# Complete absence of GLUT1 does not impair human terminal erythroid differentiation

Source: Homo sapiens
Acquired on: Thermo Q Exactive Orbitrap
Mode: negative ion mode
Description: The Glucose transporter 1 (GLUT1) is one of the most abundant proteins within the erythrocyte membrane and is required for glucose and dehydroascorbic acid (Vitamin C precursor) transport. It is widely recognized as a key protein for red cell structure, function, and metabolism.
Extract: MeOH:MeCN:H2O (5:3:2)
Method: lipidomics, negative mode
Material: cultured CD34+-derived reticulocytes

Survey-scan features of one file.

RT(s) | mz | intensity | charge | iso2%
3 | 151.0696 | 9.8e3 | - | -
3 | 203.9404 | 9.5e3 | - | -
3 | 393.9626 | 8.2e3 | - | -
4 | 223.1197 | 1.3e4 | - | -
4 | 295.2278 | 1.0e4 | - | -
4 | 268.1667 | 9.0e3 | - | -
4 | 201.1491 | 7.5e3 | - | -
5 | 146.0349 | 9.9e3 | - | -
5 | 233.8683 | 1.1e4 | - | -
5 | 232.1199 | 9.5e3 | - | -
5 | 310.1772 | 9.3e3 | - | -
5 | 257.1400 | 8.8e3 | - | -
5 | 242.1395 | 7.9e3 | - | -
5 | 256.1200 | 7.6e3 | - | -
6 | 145.0760 | 9.4e3 | - | -
6 | 132.8990 | 9.2e3 | - | -
6 | 294.1816 | 8.6e3 | - | -
6 | 233.1404 | 7.0e3 | - | -
6 | 245.1039 | 1.1e4 | - | -
6 | 196.8942 | 9.2e3 | - | -
6 | 1086.1291 | 8.6e3 | - | -
6 | 182.1178 | 9.2e3 | - | -
6 | 322.1773 | 8.9e3 | - | -
6 | 159.0554 | 8.5e3 | - | -
6 | 166.0395 | 8.2e3 | - | -
7 | 299.0264 | 1.0e4 | - | -
7 | 177.9077 | 9.3e3 | - | -
7 | 156.0768 | 8.9e3 | - | -
7 | 206.9419 | 8.8e3 | - | -
7 | 155.0452 | 8.2e3 | - | -
7 | 222.9519 | 8.1e3 | - | -
7 | 235.1449 | 1.4e4 | - | -
7 | 141.0545 | 1.1e4 | - | -
7 | 156.0557 | 1.1e4 | - | -
7 | 162.0187 | 1.0e4 | - | -
7 | 231.9433 | 9.2e3 | - | -
7 | 237.9162 | 8.9e3 | - | -
7 | 191.1282 | 8.6e3 | - | -
8 | 174.9538 | 1.1e4 | - | -
8 | 1178.1753 | 8.9e3 | - | -
8 | 219.0883 | 8.5e3 | - | -
8 | 132.0654 | 8.1e3 | - | -
8 | 184.1165 | 8.6e3 | - | -
8 | 212.1401 | 9.3e3 | - | -
8 | 288.1817 | 8.8e3 | - | -
9 | 138.0742 | 9.2e3 | - | -
9 | 246.8947 | 7.6e3 | - | -
9 | 280.1667 | 1.0e4 | - | -
10 | 187.1080 | 1.1e4 | - | -
10 | 241.0563 | 9.7e3 | - | -
10 | 158.0894 | 9.1e3 | - | -
10 | 314.0784 | 9.7e3 | - | -
10 | 249.8919 | 8.1e3 | - | -
11 | 894.1572 | 9.7e3 | - | -
11 | 151.0696 | 9.1e3 | - | -
11 | 191.1070 | 1.0e4 | - | -
11 | 204.0258 | 1.0e4 | - | -
11 | 173.8815 | 8.8e3 | - | -
18 | 454.8678 | 1.5e5 | - | -
18 | 194.9460 | 1.4e5 | - | -
19 | 322.9944 | 1.7e5 | - | -
19 | 698.8145 | 1.6e5 | - | -
19 | 158.9880 | 1.6e5 | - | -
19 | 544.8760 | 1.4e5 | - | -
20 | 418.9491 | 1.8e5 | - | -
20 | 322.9681 | 1.6e5 | - | -
20 | 336.9453 | 1.6e5 | - | -
20 | 448.0040 | 1.5e5 | - | -
20 | 298.9236 | 1.4e5 | - | -
20 | 484.9777 | 1.4e5 | - | -
20 | 460.8759 | 1.4e5 | - | -
20 | 304.9398 | 1.3e5 | - | -
20 | 458.9666 | 1.3e5 | - | -
20 | 500.8941 | 1.1e5 | - | -
21 | 141.0520 | 1.5e5 | - | -
21 | 145.0971 | 1.5e5 | - | -
21 | 527.9707 | 1.3e5 | - | -
21 | 269.1394 | 9.8e4 | - | -
23 | 243.1600 | 1.7e5 | - | -
23 | 313.1196 | 1.1e5 | - | -
23 | 425.1642 | 1.7e5 | - | -
23 | 199.1333 | 1.6e5 | - | -
23 | 265.1084 | 8.0e4 | - | -
23 | 197.1540 | 6.5e4 | - | -
23 | 275.1325 | 4.6e4 | - | -
23 | 463.0109 | 3.9e4 | - | -
23 | 128.0341 | 3.6e4 | - | -
24 | 211.1334 | 1.2e5 | - | -
24 | 193.0863 | 6.3e4 | - | -
24 | 286.9341 | 3.4e4 | - | -
24 | 447.0351 | 3.3e4 | - | -
24 | 299.0063 | 8.2e4 | - | -
24 | 333.1741 | 7.4e4 | - | -
24 | 391.1742 | 6.1e4 | - | -
24 | 159.9746 | 4.1e4 | - | -
25 | 208.1095 | 7.9e4 | - | -
25 | 324.1794 | 6.5e4 | - | -
25 | 338.9888 | 6.3e4 | - | -
25 | 201.1490 | 5.3e4 | - | -
25 | 300.1351 | 3.4e4 | - | -
25 | 317.9766 | 8.3e4 | - | -
25 | 264.1582 | 8.0e4 | - | -
25 | 347.1477 | 2.5e4 | - | -
25 | 131.0701 | 2.2e4 | - | -
25 | 187.8840 | 2.1e4 | - | -
25 | 127.0752 | 2.0e4 | - | -
26 | 141.0908 | 8.4e4 | - | -
26 | 394.2235 | 7.1e4 | - | -
26 | 263.1654 | 5.0e4 | - | -
26 | 141.0245 | 2.8e4 | - | -
26 | 347.0401 | 2.5e4 | - | -
26 | 140.8406 | 2.1e4 | - | -
26 | 195.1384 | 1.7e5 | - | -
26 | 239.1288 | 9.6e4 | - | -
26 | 136.0392 | 9.6e4 | - | -
26 | 213.0947 | 9.6e4 | - | -
26 | 163.0755 | 7.2e4 | - | -
26 | 323.1487 | 4.3e4 | - | -
26 | 293.0985 | 3.4e4 | - | -
26 | 152.0344 | 3.3e4 | - | -
26 | 153.0910 | 2.5e4 | - | -
26 | 209.0927 | 1.9e4 | - | -
27 | 273.1168 | 7.0e4 | - | -
27 | 326.1693 | 2.4e4 | - | -
27 | 155.0703 | 5.5e4 | - | -
27 | 407.1691 | 2.2e4 | - | -
27 | 181.0862 | 2.0e4 | - | -
27 | 174.0010 | 2.0e4 | - | -
28 | 251.1288 | 1.3e5 | - | -
28 | 158.9380 | 1.2e5 | - | -
28 | 283.0286 | 9.6e4 | - | -
28 | 207.1385 | 6.5e4 | - | -
28 | 168.0017 | 6.0e4 | - | -
28 | 235.1701 | 4.7e4 | - | -
28 | 180.9227 | 3.3e4 | - | -
28 | 167.0704 | 2.2e4 | - | -
28 | 213.9078 | 2.1e4 | - | -
28 | 145.0606 | 2.0e4 | - | -
28 | 150.0550 | 1.9e4 | - | -
28 | 197.0996 | 1.3e5 | - | -
28 | 149.0084 | 1.1e5 | - | -
28 | 158.8920 | 4.8e4 | - | -
28 | 223.1698 | 3.3e4 | - | -
28 | 315.2289 | 2.3e4 | - | -
28 | 202.0289 | 1.8e4 | - | -
28 | 275.1323 | 6.9e4 | - | -
28 | 147.0472 | 6.8e4 | - | -
28 | 301.0590 | 4.0e4 | - | -
28 | 248.1404 | 3.9e4 | - | -
28 | 212.9270 | 3.4e4 | - | -
28 | 467.1277 | 2.6e4 | - | -
28 | 125.0959 | 2.4e4 | - | -
28 | 166.0395 | 2.2e4 | - | -
28 | 280.4504 | 2.2e4 | - | -
28 | 304.0610 | 1.9e4 | - | -
29 | 325.1034 | 1.7e5 | 1 | -
29 | 259.0741 | 1.4e5 | 1 | -
29 | 177.1276 | 1.3e5 | - | -
29 | 341.0772 | 1.2e5 | - | -
29 | 149.0961 | 1.1e5 | - | -
29 | 319.0953 | 1.0e5 | - | -
29 | 385.1246 | 6.9e4 | - | -
29 | 151.0502 | 5.5e4 | - | -
29 | 267.1603 | 5.5e4 | - | -
29 | 295.0508 | 4.6e4 | - | -
29 | 175.1119 | 4.1e4 | - | -
29 | 407.1066 | 4.0e4 | - | -
29 | 335.1478 | 3.9e4 | - | -
29 | 423.0805 | 3.3e4 | - | -
29 | 361.0801 | 3.1e4 | - | -
29 | 317.0328 | 2.3e4 | - | -
29 | 289.1061 | 2.1e4 | - | -
29 | 306.0956 | 2.0e4 | - | -
29 | 211.9287 | 9.8e4 | - | -
29 | 151.0389 | 7.5e4 | - | -
29 | 316.9788 | 6.1e4 | - | -
29 | 345.2393 | 4.7e4 | - | -
29 | 191.0819 | 2.4e4 | - | -
29 | 281.1392 | 2.2e4 | - | -
29 | 293.9325 | 1.9e4 | - | -
29 | 246.1014 | 1.5e4 | - | -
30 | 297.0436 | 8.4e4 | - | -
30 | 339.1449 | 4.3e4 | - | -
30 | 255.1601 | 3.1e4 | - | -
30 | 257.2394 | 1.6e4 | - | -
30 | 235.0973 | 8.5e4 | - | -
30 | 138.0185 | 5.8e4 | - | -
30 | 182.9205 | 2.6e4 | - | -
30 | 367.1056 | 2.6e4 | - | -
30 | 198.9172 | 1.8e4 | - | -
30 | 968.1933 | 1.7e4 | - | -
31 | 351.1791 | 6.5e4 | - | -
31 | 409.1844 | 4.6e4 | - | -
31 | 257.1758 | 4.3e4 | - | -
31 | 219.1023 | 3.9e4 | - | -
31 | 142.0498 | 1.6e4 | - | -
31 | 259.0953 | 3.9e4 | - | -
31 | 283.1552 | 2.2e4 | - | -
31 | 235.1337 | 1.5e5 | - | -
31 | 281.1759 | 1.4e5 | 1 | -
31 | 210.9308 | 6.5e4 | - | -
31 | 242.0515 | 4.0e4 | - | -
31 | 219.1750 | 2.1e4 | - | -
31 | 285.1710 | 1.7e4 | - | -
32 | 162.8924 | 1.2e5 | - | -
32 | 237.1857 | 3.8e4 | - | -
32 | 150.0008 | 1.7e4 | - | -
32 | 146.0237 | 1.5e4 | - | -
32 | 192.9579 | 6.5e4 | - | -
32 | 164.8944 | 4.8e4 | - | -
32 | 201.9037 | 3.5e4 | - | -
32 | 337.2024 | 2.6e4 | - | -
32 | 227.1285 | 1.6e4 | - | -
32 | 226.9941 | 1.2e4 | - | -
33 | 213.9257 | 3.8e4 | - | -
33 | 241.1081 | 2.8e4 | - | -
33 | 206.9055 | 2.5e4 | - | -
33 | 209.1178 | 1.6e4 | - | -
33 | 165.0911 | 1.8e4 | - | -
34 | 411.1463 | 3.2e4 | - | -
34 | 273.0440 | 2.3e4 | - | -
34 | 238.1197 | 1.2e4 | - | -
34 | 215.1648 | 8.0e4 | - | -
34 | 141.0232 | 4.0e4 | - | -
34 | 211.0976 | 2.2e4 | - | -
34 | 351.1248 | 1.7e4 | - | -
34 | 361.1637 | 1.4e4 | - | -
35 | 162.0551 | 1.8e5 | - | -
35 | 191.1070 | 5.4e4 | - | -
35 | 204.9034 | 5.3e4 | - | -
35 | 202.9026 | 3.9e4 | - | -
35 | 313.1660 | 2.5e4 | - | -
35 | 261.1503 | 1.7e4 | - | -
35 | 173.0711 | 1.4e4 | - | -
35 | 159.8928 | 7.9e4 | - | -
35 | 345.1377 | 5.2e4 | - | -
35 | 389.1584 | 3.4e4 | - | -
35 | 202.0288 | 2.6e4 | - | -
35 | 195.0770 | 1.2e4 | - | -
35 | 202.1078 | 1.2e4 | - | -
36 | 263.1654 | 5.0e4 | - | -
36 | 341.1606 | 2.3e4 | - | -
36 | 167.0704 | 1.4e4 | - | -
36 | 285.0261 | 1.4e4 | - | -
36 | 301.1444 | 1.4e4 | - | -
36 | 264.1356 | 1.2e4 | - | -
36 | 331.1530 | 4.3e4 | - | -
36 | 375.1792 | 2.7e4 | - | -
36 | 249.1858 | 2.3e4 | - | -
36 | 256.1917 | 1.8e4 | - | -
36 | 214.9235 | 1.3e4 | - | -
37 | 221.1907 | 1.1e5 | 1 | -
37 | 253.0983 | 3.4e4 | - | -
37 | 405.2646 | 1.9e4 | - | -
37 | 351.1811 | 1.4e4 | - | -
37 | 243.1600 | 1.5e5 | 1 | -
37 | 311.1865 | 1.3e5 | 1 | -
37 | 205.1591 | 1.2e5 | 1 | -
37 | 373.1627 | 1.4e4 | - | -
38 | 367.1293 | 5.7e4 | - | -
38 | 271.1091 | 4.7e4 | - | -
38 | 473.1770 | 3.6e4 | - | -
38 | 345.1474 | 3.0e4 | - | -
38 | 207.1021 | 1.6e4 | - | -
38 | 151.0753 | 1.4e4 | - | -
38 | 257.1397 | 1.4e4 | - | -
38 | 220.1463 | 1.4e4 | - | -
38 | 339.1813 | 1.4e4 | - | -
38 | 1176.1796 | 1.3e4 | - | -
38 | 142.0861 | 1.3e4 | - | -
38 | 187.1332 | 7.4e4 | - | -
38 | 407.1479 | 4.7e4 | - | -
38 | 195.1019 | 4.1e4 | - | -
38 | 164.3483 | 3.2e4 | - | -
38 | 141.0215 | 3.1e4 | - | -
38 | 394.1482 | 3.0e4 | - | -
38 | 409.0961 | 2.8e4 | - | -
38 | 307.1914 | 1.9e4 | - | -
38 | 369.1261 | 1.6e4 | - | -
38 | 287.1512 | 1.4e4 | - | -
38 | 313.1424 | 1.3e4 | - | -
38 | 204.0258 | 1.2e4 | - | -
39 | 160.8917 | 8.4e4 | - | -
39 | 295.1552 | 5.6e4 | - | -
39 | 220.1088 | 3.0e4 | - | -
39 | 372.1662 | 1.8e4 | - | -
39 | 201.0771 | 1.3e4 | - | -
39 | 175.0616 | 1.1e4 | - | -
39 | 178.0613 | 1.5e4 | - | -
39 | 221.1542 | 1.4e4 | - | -
39 | 225.1603 | 1.4e4 | - | -
39 | 210.1130 | 1.2e4 | - | -
39 | 246.1012 | 1.2e4 | - | -
40 | 216.1236 | 2.6e4 | - | -
40 | 145.0509 | 1.7e4 | - | -
40 | 223.1335 | 1.4e5 | - | -
40 | 371.0658 | 1.4e4 | - | -
41 | 326.1692 | 1.8e4 | - | -
41 | 172.1050 | 1.5e4 | - | -
41 | 240.8706 | 1.3e4 | - | -
41 | 152.0344 | 1.2e4 | - | -
41 | 236.9917 | 1.2e4 | - | -
41 | 229.1806 | 1.2e4 | - | -
41 | 271.2280 | 1.2e4 | - | -
42 | 292.1919 | 3.0e4 | - | -
42 | 165.0548 | 2.3e4 | - | -
42 | 296.0231 | 2.2e4 | - | -
42 | 157.0609 | 1.8e4 | - | -
42 | 471.1193 | 1.5e4 | - | -
42 | 282.1792 | 1.5e4 | - | -
42 | 378.2412 | 1.3e4 | - | -
43 | 307.1140 | 1.8e5 | 1 | -
43 | 201.0656 | 1.5e5 | - | -
43 | 319.0696 | 1.4e5 | - | -
43 | 285.1193 | 1.1e5 | 1 | 16
43 | 299.1864 | 7.2e4 | - | -
43 | 389.1170 | 6.7e4 | - | -
43 | 203.0626 | 4.4e4 | - | -
43 | 268.9831 | 3.1e4 | - | -
43 | 325.1783 | 2.4e4 | - | -
43 | 593.1223 | 2.3e4 | - | -
43 | 367.1218 | 2.3e4 | - | -
43 | 401.0725 | 2.2e4 | - | -
43 | 228.0849 | 1.9e4 | - | -
43 | 267.1714 | 1.5e4 | - | -
43 | 320.0673 | 1.5e5 | - | -
43 | 301.0970 | 1.0e5 | 1 | -
43 | 201.1489 | 7.7e4 | - | -
43 | 211.0944 | 5.8e4 | - | -
43 | 391.2079 | 5.2e4 | - | -
43 | 161.8930 | 4.8e4 | - | -
43 | 321.0642 | 4.3e4 | - | -
43 | 263.0665 | 4.0e4 | - | -
43 | 323.1500 | 4.0e4 | - | -
43 | 402.0702 | 2.9e4 | - | -
43 | 405.0904 | 1.8e4 | - | -
43 | 221.1039 | 1.5e4 | - | -
43 | 261.0748 | 1.4e4 | - | -
43 | 181.0862 | 1.3e4 | - | -
43 | 182.1178 | 1.2e4 | - | -
43 | 161.0710 | 2.7e4 | - | -
43 | 383.0999 | 2.6e4 | - | -
43 | 166.9741 | 2.1e4 | - | -
43 | 202.1078 | 1.7e4 | - | -
43 | 323.0878 | 1.6e4 | - | -
43 | 167.0704 | 1.5e4 | - | -
43 | 134.0711 | 1.4e4 | - | -
43 | 273.1356 | 1.3e4 | - | -
44 | 156.8938 | 7.2e4 | - | -
44 | 239.1399 | 2.3e4 | - | -
44 | 173.0814 | 1.8e4 | - | -
44 | 218.0931 | 1.8e4 | - | -
44 | 175.0615 | 1.5e4 | - | -
44 | 327.1814 | 1.2e5 | 1 | -
44 | 249.1494 | 6.9e4 | - | -
44 | 267.1153 | 2.7e4 | - | -
44 | 745.1376 | 1.2e4 | - | -
44 | 264.9520 | 6.9e4 | - | -
44 | 199.1082 | 1.9e4 | - | -
44 | 329.2333 | 1.4e4 | - | -
44 | 245.1505 | 1.4e4 | - | -
45 | 143.1261 | 2.2e4 | - | -
45 | 490.2230 | 2.2e4 | - | -
45 | 427.0251 | 1.4e4 | - | -
45 | 238.1559 | 1.4e4 | - | -
45 | 233.1041 | 1.2e4 | - | -
45 | 212.9100 | 1.2e4 | - | -
46 | 137.0709 | 1.2e5 | - | -
46 | 163.0867 | 6.0e4 | - | -
46 | 222.1245 | 4.6e4 | - | -
46 | 194.0929 | 3.8e4 | - | -
46 | 225.1604 | 1.5e4 | - | -
46 | 176.0919 | 1.4e4 | - | -
46 | 158.0893 | 1.4e4 | - | -
46 | 146.0236 | 1.3e4 | - | -
46 | 133.0507 | 9.8e3 | - | -
47 | 252.1001 | 6.1e4 | - | -
47 | 337.0825 | 2.6e4 | - | -
47 | 301.1210 | 1.9e4 | - | -
47 | 194.8532 | 1.7e4 | - | -
47 | 1177.1776 | 1.3e4 | - | -
47 | 207.1245 | 1.3e4 | - | -
47 | 170.0926 | 1.2e4 | - | -
47 | 289.1670 | 9.7e3 | - | -
47 | 169.0973 | 5.5e4 | - | -
47 | 126.0548 | 3.0e4 | - | -
47 | 171.0666 | 2.6e4 | - | -
47 | 205.0976 | 1.8e4 | - | -
47 | 244.1199 | 1.1e4 | - | -
47 | 178.0977 | 1.6e5 | 1 | -
47 | 164.0819 | 1.1e5 | - | -
47 | 149.0709 | 9.8e4 | - | -
47 | 183.1131 | 7.8e4 | - | -
47 | 167.0816 | 6.8e4 | - | -
47 | 155.1066 | 6.5e4 | - | -
47 | 195.1132 | 5.4e4 | - | -
47 | 269.1508 | 5.1e4 | - | -
47 | 208.8482 | 4.3e4 | - | -
47 | 162.0662 | 4.2e4 | - | -
47 | 234.1245 | 3.4e4 | - | -
